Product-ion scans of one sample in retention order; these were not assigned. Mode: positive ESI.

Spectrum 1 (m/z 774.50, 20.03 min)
strong (>30%): 760.585 184.073 761.591 756.551 758.568
medium (5-30%): 768.572 757.551 762.583 769.582 759.574

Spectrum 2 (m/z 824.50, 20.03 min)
strong (>30%): 806.566 807.571 810.600 184.071 811.603
medium (5-30%): 808.567 820.523 812.596 822.527 821.538

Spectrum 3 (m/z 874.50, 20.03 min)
strong (>30%): 562.323 542.246 872.548 864.614 868.535 860.526 850.571 588.328 859.535 852.543

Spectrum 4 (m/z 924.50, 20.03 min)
strong (>30%): 562.329 466.331 588.342 542.241 906.486 467.337 902.544 468.340 563.328 908.664

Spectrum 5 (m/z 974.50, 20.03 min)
strong (>30%): 562.323 524.368 542.238 563.312 504.281
medium (5-30%): 960.161 898.201 972.594 965.490 953.678

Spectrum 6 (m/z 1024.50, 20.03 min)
strong (>30%): 562.332 588.335 1011.700 1018.821 1017.635 542.233 741.536 940.187 1007.540 1000.673

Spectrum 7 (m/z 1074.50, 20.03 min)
strong (>30%): 562.321 588.345 1060.612 563.333 1059.702 741.544 1068.611 546.356 589.337 1062.282

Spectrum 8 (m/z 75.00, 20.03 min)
strong (>30%): 59.048
medium (5-30%): 69.045 53.001 61.027 60.047

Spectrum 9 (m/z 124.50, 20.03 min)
strong (>30%): 118.087 58.066 121.031 59.049 65.039
medium (5-30%): 59.073 119.085 93.034 91.056 72.081

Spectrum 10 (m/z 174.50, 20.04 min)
strong (>30%): 158.155 149.024
medium (5-30%): 135.043 107.048 73.064 65.038 170.096 150.028 102.089 143.080

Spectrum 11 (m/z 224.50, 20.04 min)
strong (>30%): 149.024 205.159
medium (5-30%): 219.179 159.066 177.054 217.105 220.181 121.028 112.894 73.065

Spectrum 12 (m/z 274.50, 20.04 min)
strong (>30%): 149.022
medium (5-30%): 150.025 205.086 256.298

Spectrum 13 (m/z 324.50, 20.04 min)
strong (>30%): 285.244 197.928 317.115 304.300 281.248 211.205 303.251 301.141 321.233 147.082

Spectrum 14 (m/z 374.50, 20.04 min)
strong (>30%): 199.927 149.023 371.295 351.929
medium (5-30%): 201.923 124.982 197.928 96.951 353.928 357.280

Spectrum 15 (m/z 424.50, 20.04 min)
strong (>30%): 371.295 397.304 372.297
medium (5-30%): 406.270 271.154 347.316 389.302 398.314 415.316 400.354

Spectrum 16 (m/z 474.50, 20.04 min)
strong (>30%): 466.328 294.315 467.332 468.342
medium (5-30%): 448.318 312.325 295.317 469.342 449.322 445.264

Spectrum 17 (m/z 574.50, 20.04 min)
strong (>30%): 550.389 562.331 551.391 184.073
medium (5-30%): 563.332 552.399 104.105 503.252 572.365 564.330

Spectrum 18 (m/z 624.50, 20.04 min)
strong (>30%): 610.185 611.184 612.185 355.073
medium (5-30%): 611.358 613.177 600.459 356.072 621.398 562.329

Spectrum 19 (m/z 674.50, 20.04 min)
strong (>30%): 665.420 184.072 542.242 666.434 429.086 655.380 503.306
medium (5-30%): 653.442 588.337 667.431

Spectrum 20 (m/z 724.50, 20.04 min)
strong (>30%): 703.573 184.072 704.580
medium (5-30%): 709.442 705.583 722.503 682.462 702.537 710.449 185.077

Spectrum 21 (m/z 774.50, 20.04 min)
strong (>30%): 760.582 184.072 761.588 756.550
medium (5-30%): 758.565 757.553 768.578 762.588 754.496 769.592

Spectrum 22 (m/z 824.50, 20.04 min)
strong (>30%): 806.570 807.571 810.599 184.073
medium (5-30%): 811.610 808.580 812.613 820.564 822.539 804.547

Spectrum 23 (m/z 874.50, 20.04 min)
strong (>30%): 864.638 542.239 562.330 588.346 855.590 870.548 856.496 466.332 546.337 865.637

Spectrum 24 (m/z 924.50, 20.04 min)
strong (>30%): 466.328 467.325 627.543 562.323 908.247 906.668 906.250 922.503 542.236 908.684

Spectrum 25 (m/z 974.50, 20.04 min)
strong (>30%): 562.319 542.242 524.359 588.336 962.147 957.511 958.156 544.252 963.433 547.355

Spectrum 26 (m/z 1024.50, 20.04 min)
strong (>30%): 588.341 562.320 542.234 550.375 1015.574 1001.629 548.350 563.323 1011.665 741.535

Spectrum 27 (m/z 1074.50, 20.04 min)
strong (>30%): 562.330 563.348 542.245 588.348 1054.958 1066.602
medium (5-30%): 1070.547 1067.548 544.251 1072.906

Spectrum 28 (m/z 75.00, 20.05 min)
strong (>30%): 59.050
medium (5-30%): 53.002 61.029 69.044 53.039
weak (<5%): 58.066 60.049

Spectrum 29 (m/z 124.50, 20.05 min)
strong (>30%): 118.087 58.065 59.050 65.040 121.030
medium (5-30%): 73.065 61.029 79.055 91.056 72.080

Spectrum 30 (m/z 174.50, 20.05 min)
strong (>30%): 158.152 149.021
medium (5-30%): 135.043 162.114 102.090 163.037 121.027 91.052 170.092 57.068

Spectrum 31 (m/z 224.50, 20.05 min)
strong (>30%): 149.021 205.157
medium (5-30%): 220.181 159.064 173.079 217.105 73.063 219.175 206.161 91.053

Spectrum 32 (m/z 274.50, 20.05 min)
strong (>30%): 149.023
medium (5-30%): 150.026 205.086
weak (<5%): 256.298

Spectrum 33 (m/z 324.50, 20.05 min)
strong (>30%): 197.928 285.242 317.117 304.301 211.205 281.247
medium (5-30%): 301.143 147.080 321.906 303.244

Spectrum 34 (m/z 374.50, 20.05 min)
strong (>30%): 199.924 149.022 371.297 351.933
medium (5-30%): 201.923 353.928 353.264 372.299 96.950 227.129

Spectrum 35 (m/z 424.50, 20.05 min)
strong (>30%): 371.291 397.301 185.115 406.273 407.299 372.297
medium (5-30%): 271.152 391.341 347.311 389.312

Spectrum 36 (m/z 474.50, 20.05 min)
strong (>30%): 466.326 294.314 467.331 468.339
medium (5-30%): 448.316 312.324 295.317 469.346 450.328 425.298

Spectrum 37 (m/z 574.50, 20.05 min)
strong (>30%): 550.386 562.328 551.389 184.073
medium (5-30%): 552.395 563.328 572.364 564.331 104.108 503.250

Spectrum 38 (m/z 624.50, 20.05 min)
strong (>30%): 610.185 611.185 355.073 612.187 600.477 621.393
medium (5-30%): 356.072 562.330 542.249 459.281

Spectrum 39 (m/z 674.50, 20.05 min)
strong (>30%): 665.422 542.238 666.431 184.072
medium (5-30%): 653.437 429.088 562.326 655.385 503.306 667.451

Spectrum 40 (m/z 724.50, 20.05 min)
strong (>30%): 703.570 184.072 704.575
medium (5-30%): 709.446 705.574 542.239 682.453 185.074 706.568 716.524

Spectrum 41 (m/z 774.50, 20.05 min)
strong (>30%): 760.583 184.071 761.577 756.552
medium (5-30%): 758.563 768.575 757.553 759.562 762.589 769.589

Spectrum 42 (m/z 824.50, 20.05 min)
strong (>30%): 806.571 807.572 184.074 810.590
medium (5-30%): 811.603 808.577 820.526 822.539 812.602 809.582

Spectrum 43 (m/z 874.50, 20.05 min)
strong (>30%): 850.585 864.608 562.333 861.500 855.548 868.564 542.246 867.543 851.568 588.352

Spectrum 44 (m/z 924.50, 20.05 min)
strong (>30%): 466.325 562.328 908.666 627.535 922.000
medium (5-30%): 544.256 467.330 468.340 919.633 542.232

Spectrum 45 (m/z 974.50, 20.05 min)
strong (>30%): 524.366 562.325 542.243 958.217 507.310 544.246 563.330 543.240 918.167 525.362

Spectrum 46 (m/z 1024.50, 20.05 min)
strong (>30%): 542.247 544.256 562.317 1012.283 546.360 1009.599 1017.719 1011.594 1014.099 551.389

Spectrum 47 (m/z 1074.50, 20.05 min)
strong (>30%): 562.329 1071.805 1067.643 542.244 1054.321 1064.498 1065.608 1056.121 589.331 563.320

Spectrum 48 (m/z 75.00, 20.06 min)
strong (>30%): 59.049
medium (5-30%): 53.001 69.045 61.031 60.052 53.038 55.054 65.038
weak (<5%): 58.063

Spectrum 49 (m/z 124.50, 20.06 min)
strong (>30%): 118.087 59.049 58.065 65.039
medium (5-30%): 121.030 59.074 73.066 70.064 117.058 91.054

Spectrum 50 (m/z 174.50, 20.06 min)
strong (>30%): 158.154 149.022
medium (5-30%): 158.095 107.048 65.038 121.027 135.104 105.068 67.054 102.089

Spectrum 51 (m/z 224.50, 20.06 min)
strong (>30%): 149.021 205.159 220.181
medium (5-30%): 159.064 121.026 177.054 141.000 203.148 77.038 217.104

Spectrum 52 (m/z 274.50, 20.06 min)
strong (>30%): 149.024
medium (5-30%): 150.028 256.300 205.088

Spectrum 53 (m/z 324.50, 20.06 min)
strong (>30%): 197.928 285.243 281.251 317.117 304.302 147.082 300.357 301.143 321.245
medium (5-30%): 309.243

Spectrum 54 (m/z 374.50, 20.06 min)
strong (>30%): 199.924 351.929 371.296 149.022 323.899 201.920
medium (5-30%): 124.983 96.950 197.928 353.924

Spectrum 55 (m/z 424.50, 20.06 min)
strong (>30%): 371.295 397.301 372.303 271.155
medium (5-30%): 406.274 414.344 400.346 413.243 407.313 389.300

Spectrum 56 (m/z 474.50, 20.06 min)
strong (>30%): 466.329 294.317 467.332
medium (5-30%): 468.344 448.319 312.328 295.318 469.349 450.334 425.302

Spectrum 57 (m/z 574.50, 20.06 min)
strong (>30%): 550.390 562.331 551.393 184.074
medium (5-30%): 552.400 563.332 104.108 503.259 564.328 572.370

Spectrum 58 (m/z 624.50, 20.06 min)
strong (>30%): 610.179 621.385 355.069 611.179 612.176 600.461
medium (5-30%): 611.351 542.233 609.458 613.185

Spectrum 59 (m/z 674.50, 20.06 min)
strong (>30%): 665.420 542.242 667.446 184.072
medium (5-30%): 655.390 503.304 666.425 663.436 562.325 654.442

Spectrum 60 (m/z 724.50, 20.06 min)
strong (>30%): 703.579 184.074 704.578
medium (5-30%): 709.446 705.590 710.455 682.457
weak (<5%): 701.372 542.248 185.077

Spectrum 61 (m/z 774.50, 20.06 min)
strong (>30%): 760.586 184.074 761.594 756.556
medium (5-30%): 758.569 757.560 759.565 768.585 762.592 769.591

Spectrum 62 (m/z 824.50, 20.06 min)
strong (>30%): 806.570 807.578 810.601 184.074
medium (5-30%): 808.573 811.613 812.615 820.520 804.557 820.604

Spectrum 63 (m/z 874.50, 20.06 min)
strong (>30%): 872.550 542.236 864.631 865.619 544.236 562.323 851.572 857.605 850.562 548.338

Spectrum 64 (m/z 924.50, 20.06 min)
strong (>30%): 466.327 562.322 627.527 467.332 922.007 906.690 468.346 542.236 911.531 907.660

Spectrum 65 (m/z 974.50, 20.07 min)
strong (>30%): 562.327 542.237 524.374 953.592 959.647 957.390 960.434 506.304 844.542 972.608

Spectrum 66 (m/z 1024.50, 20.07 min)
strong (>30%): 562.329 542.241 550.366 1015.613 563.336 546.350 543.245 1021.674 548.367 958.167

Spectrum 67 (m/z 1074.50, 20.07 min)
strong (>30%): 562.335 542.246 1066.395 1065.615 1066.569 1072.582 798.534 1053.850 563.337 548.352

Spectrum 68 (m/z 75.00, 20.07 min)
strong (>30%): 59.049
medium (5-30%): 69.044 53.001 60.047 61.029
weak (<5%): 60.078

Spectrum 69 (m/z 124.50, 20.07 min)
strong (>30%): 118.087 58.065 59.050 65.038
medium (5-30%): 59.072 121.025 119.089 122.096 93.033 72.082

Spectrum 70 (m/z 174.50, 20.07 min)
strong (>30%): 158.154 149.023
medium (5-30%): 162.118 150.027 135.042 158.096 163.040 105.071 170.098 102.092

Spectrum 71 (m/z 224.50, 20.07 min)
strong (>30%): 149.022 205.158
medium (5-30%): 217.104 159.066 121.029 177.051 150.026 119.085 145.103 220.184

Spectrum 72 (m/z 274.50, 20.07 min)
strong (>30%): 149.023
medium (5-30%): 150.026 205.087 256.300

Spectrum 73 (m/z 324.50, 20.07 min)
strong (>30%): 197.930 285.244 317.115 321.902 277.215 147.080
medium (5-30%): 301.143 281.250 293.871 304.302

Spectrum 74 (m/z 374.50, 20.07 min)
strong (>30%): 199.924 351.929 371.292 201.920 149.022
medium (5-30%): 323.895 353.925 197.927 124.981 295.865

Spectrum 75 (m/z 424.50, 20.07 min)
strong (>30%): 371.296 397.308 398.310 347.315
medium (5-30%): 271.159 400.348 406.276 255.205 413.249 407.315

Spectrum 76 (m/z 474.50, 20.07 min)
strong (>30%): 466.329 294.317 467.334
medium (5-30%): 468.342 312.327 448.319 295.321 392.290 469.347 449.323

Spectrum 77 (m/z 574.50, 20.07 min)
strong (>30%): 550.386 562.325 551.388 184.074 552.398
medium (5-30%): 563.332 503.253 104.107 564.323 553.402

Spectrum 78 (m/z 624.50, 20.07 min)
strong (>30%): 610.180 611.183 355.068 621.394 612.176 600.464 601.466 459.274
medium (5-30%): 611.351 622.402

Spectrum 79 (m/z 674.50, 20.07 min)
strong (>30%): 665.414 667.433 666.420 184.071 542.237
medium (5-30%): 653.447 503.306 429.080 656.380 661.408

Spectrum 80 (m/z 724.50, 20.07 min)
strong (>30%): 703.578 184.074 704.583
medium (5-30%): 709.448 705.579 716.533 682.463 185.077 701.564 706.574

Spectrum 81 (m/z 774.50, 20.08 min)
strong (>30%): 760.588 184.074 761.591 756.553
medium (5-30%): 758.574 757.562 768.578 759.571 762.598 769.599

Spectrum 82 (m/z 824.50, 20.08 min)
strong (>30%): 806.570 807.576 810.596 184.073
medium (5-30%): 811.613 808.580 812.594 820.526 804.552 822.544

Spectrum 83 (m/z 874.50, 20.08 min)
strong (>30%): 850.569 864.627 542.235 851.587 872.574 865.609 867.537 852.523 548.350 870.503

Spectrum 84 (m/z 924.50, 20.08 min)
strong (>30%): 466.330 468.350 562.328 542.240
medium (5-30%): 906.680 908.645 918.456 901.606 544.248 909.638

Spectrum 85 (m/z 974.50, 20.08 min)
strong (>30%): 562.325 524.374 504.285 542.238 958.168 955.666 958.918 959.509 489.310 470.577

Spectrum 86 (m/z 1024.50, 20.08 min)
strong (>30%): 542.249 562.328 1019.752 1020.646 1009.576 548.351 1015.677 549.352 546.349 544.265

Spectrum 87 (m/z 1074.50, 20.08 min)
strong (>30%): 562.326 1051.631 542.241 1057.594 588.340 563.325 1064.012 1055.802 1054.757 1057.719

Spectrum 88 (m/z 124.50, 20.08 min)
strong (>30%): 118.086 58.066 59.049 65.039 121.029
medium (5-30%): 119.088 59.072 72.082 73.063 122.094

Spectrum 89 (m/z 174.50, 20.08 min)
strong (>30%): 158.156 149.024
medium (5-30%): 135.046 159.159 157.088 158.096 102.093 170.099 115.057 162.118

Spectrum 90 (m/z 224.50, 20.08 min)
strong (>30%): 149.023 205.158 159.065
medium (5-30%): 220.181 121.030 217.108 219.176 209.141 206.159 91.054

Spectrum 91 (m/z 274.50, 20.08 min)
strong (>30%): 149.023
medium (5-30%): 150.026 205.085
weak (<5%): 256.299

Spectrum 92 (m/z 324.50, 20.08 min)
strong (>30%): 197.928 285.242 281.247
medium (5-30%): 277.214 309.246 317.115 304.297 321.239 321.904 299.263

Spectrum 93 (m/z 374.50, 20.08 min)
strong (>30%): 199.924 351.933 149.022 201.923
medium (5-30%): 323.901 197.928 124.981 353.930 96.950 371.293

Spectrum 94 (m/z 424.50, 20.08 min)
strong (>30%): 371.295 397.297 406.268 319.287 407.327 401.292 400.342 185.118 112.895 133.088

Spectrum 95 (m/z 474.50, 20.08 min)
strong (>30%): 466.329 294.316 467.334
medium (5-30%): 468.344 448.319 312.327 295.320 450.330 445.266 469.346

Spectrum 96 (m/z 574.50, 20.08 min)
strong (>30%): 550.385 562.324 551.388 552.398 184.073 563.327
medium (5-30%): 104.107 564.327 503.250 556.442

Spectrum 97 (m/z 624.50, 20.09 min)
strong (>30%): 610.187 355.068 611.186 621.395 612.183 601.467 600.473 622.406
medium (5-30%): 542.241 356.072

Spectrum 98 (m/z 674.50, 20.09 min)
strong (>30%): 665.421 184.073 542.244
medium (5-30%): 653.435 666.424 429.094 341.019 544.247 667.417 654.441

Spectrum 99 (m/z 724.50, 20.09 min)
strong (>30%): 703.578 184.074 704.580
medium (5-30%): 709.446 705.577 710.460 185.076 542.246 682.458 701.380

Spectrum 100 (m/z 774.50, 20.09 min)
strong (>30%): 760.585 184.074 761.588 756.552
medium (5-30%): 758.565 762.597 768.589 757.559 772.564 759.563

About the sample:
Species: Homo sapiens
Instrument: TripleTOF 5600+
Method: SWATH positive mode
Clinical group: NASH without carcinoma
Material: serum
Study: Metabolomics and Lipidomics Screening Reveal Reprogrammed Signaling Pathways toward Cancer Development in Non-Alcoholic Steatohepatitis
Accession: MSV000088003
